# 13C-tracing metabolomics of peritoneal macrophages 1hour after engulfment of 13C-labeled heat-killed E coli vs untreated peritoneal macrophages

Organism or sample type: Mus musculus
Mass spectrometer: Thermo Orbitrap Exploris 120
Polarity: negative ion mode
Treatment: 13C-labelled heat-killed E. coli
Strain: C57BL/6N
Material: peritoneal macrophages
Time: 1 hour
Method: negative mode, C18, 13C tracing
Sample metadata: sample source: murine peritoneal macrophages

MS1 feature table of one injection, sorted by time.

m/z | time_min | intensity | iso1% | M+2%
486.273 | 3.14 | 2.3e5 | - | -
465.307 | 3.14 | 2.2e5 | - | -
389.331 | 3.14 | 2.2e5 | - | -
97.328 | 3.14 | 2.2e5 | - | -
202.970 | 3.14 | 2.0e5 | - | -
761.516 | 3.14 | 1.4e5 | - | -
329.161 | 3.14 | 1.3e5 | - | -
177.913 | 3.14 | 1.1e5 | - | -
848.629 | 3.14 | 1.0e5 | - | -
305.216 | 3.14 | 9.9e4 | - | -
255.124 | 3.14 | 8.7e4 | - | -
764.524 | 3.14 | 8.4e4 | - | -
593.373 | 3.14 | 7.2e5 | - | -
816.576 | 3.14 | 1.8e5 | - | -
804.613 | 3.14 | 1.6e5 | 54 | -
501.398 | 3.14 | 1.2e5 | - | -
473.367 | 3.14 | 9.9e4 | - | -
313.129 | 3.14 | 9.8e4 | - | -
791.564 | 3.14 | 9.7e4 | - | -
342.199 | 3.14 | 9.5e4 | - | -
79.957 | 3.14 | 3.6e5 | - | -
481.331 | 3.14 | 1.9e5 | - | -
224.866 | 3.14 | 1.3e5 | - | -
111.929 | 3.14 | 1.2e5 | - | -
489.362 | 3.14 | 1.1e5 | - | -
155.035 | 3.14 | 8.1e4 | - | -
703.599 | 3.15 | 1.6e5 | - | -
203.056 | 3.15 | 1.5e5 | - | -
173.118 | 3.15 | 1.2e5 | - | -
866.591 | 3.15 | 9.9e4 | - | -
315.181 | 3.15 | 9.5e4 | - | -
377.301 | 3.15 | 2.2e5 | - | -
196.843 | 3.15 | 1.2e5 | - | -
761.581 | 3.16 | 4.1e5 | - | -
790.561 | 3.16 | 2.4e5 | - | -
128.933 | 3.16 | 1.8e5 | - | -
255.197 | 3.16 | 1.4e5 | - | -
389.272 | 3.16 | 9.7e4 | - | -
365.281 | 3.16 | 1.4e5 | - | -
271.228 | 3.16 | 1.4e5 | - | -
487.419 | 3.16 | 1.2e5 | - | -
393.278 | 3.16 | 9.1e4 | - | -
197.082 | 3.16 | 8.9e4 | - | -
306.196 | 3.16 | 8.4e4 | - | -
680.478 | 3.17 | 3.3e5 | - | -
160.937 | 3.17 | 3.1e5 | - | -
513.355 | 3.17 | 2.7e5 | - | -
314.168 | 3.17 | 1.7e5 | - | -
307.264 | 3.17 | 1.7e5 | - | -
175.874 | 3.17 | 1.2e5 | - | -
389.281 | 3.17 | 1.1e5 | - | -
212.979 | 3.17 | 1.1e5 | - | -
175.061 | 3.17 | 9.3e4 | - | -
444.245 | 3.17 | 8.6e4 | - | -
135.043 | 3.17 | 8.5e4 | - | -
759.514 | 3.17 | 1.6e5 | - | -
755.527 | 3.17 | 1.1e5 | - | -
115.921 | 3.17 | 1.1e5 | - | -
241.145 | 3.17 | 9.1e4 | - | -
332.676 | 3.17 | 8.6e4 | - | -
459.327 | 3.17 | 8.4e4 | - | -
417.322 | 3.18 | 1.2e5 | - | -
283.137 | 3.18 | 1.0e5 | - | -
65.014 | 3.18 | 8.1e4 | - | -
793.580 | 3.18 | 1.2e5 | - | -
820.603 | 3.19 | 8.9e4 | - | -
433.333 | 3.19 | 1.9e5 | - | -
633.459 | 3.19 | 1.4e5 | - | -
365.252 | 3.20 | 1.5e5 | - | -
307.096 | 3.20 | 1.0e5 | - | -
369.301 | 3.20 | 8.5e4 | - | -
278.188 | 3.20 | 8.3e4 | - | -
337.185 | 3.20 | 1.6e5 | - | -
468.290 | 3.20 | 1.2e5 | - | -
145.087 | 3.20 | 1.0e5 | - | -
756.554 | 3.20 | 1.0e5 | - | -
342.199 | 3.20 | 9.8e4 | - | -
645.130 | 3.20 | 8.6e4 | - | -
389.292 | 3.21 | 3.8e5 | - | -
82.281 | 3.21 | 1.4e5 | - | -
714.508 | 3.21 | 3.1e5 | 48 | -
369.268 | 3.21 | 2.0e5 | - | -
551.363 | 3.21 | 1.6e5 | - | -
127.076 | 3.21 | 1.3e5 | - | -
363.327 | 3.21 | 1.0e5 | - | -
103.004 | 3.21 | 9.5e4 | - | -
509.337 | 3.21 | 9.4e4 | - | -
647.128 | 3.21 | 8.0e4 | - | -
395.293 | 3.22 | 8.5e4 | - | -
677.449 | 3.22 | 8.2e4 | - | -
83.025 | 3.22 | 4.4e5 | - | -
227.129 | 3.22 | 9.0e4 | - | -
381.168 | 3.22 | 8.8e4 | - | -
599.544 | 3.23 | 3.2e5 | 46 | -
309.153 | 3.23 | 1.7e5 | - | -
136.893 | 3.23 | 1.5e5 | - | -
812.544 | 3.23 | 1.3e5 | - | -
215.129 | 3.23 | 1.0e5 | - | -
505.375 | 3.23 | 9.0e4 | - | -
355.285 | 3.23 | 8.4e4 | - | -
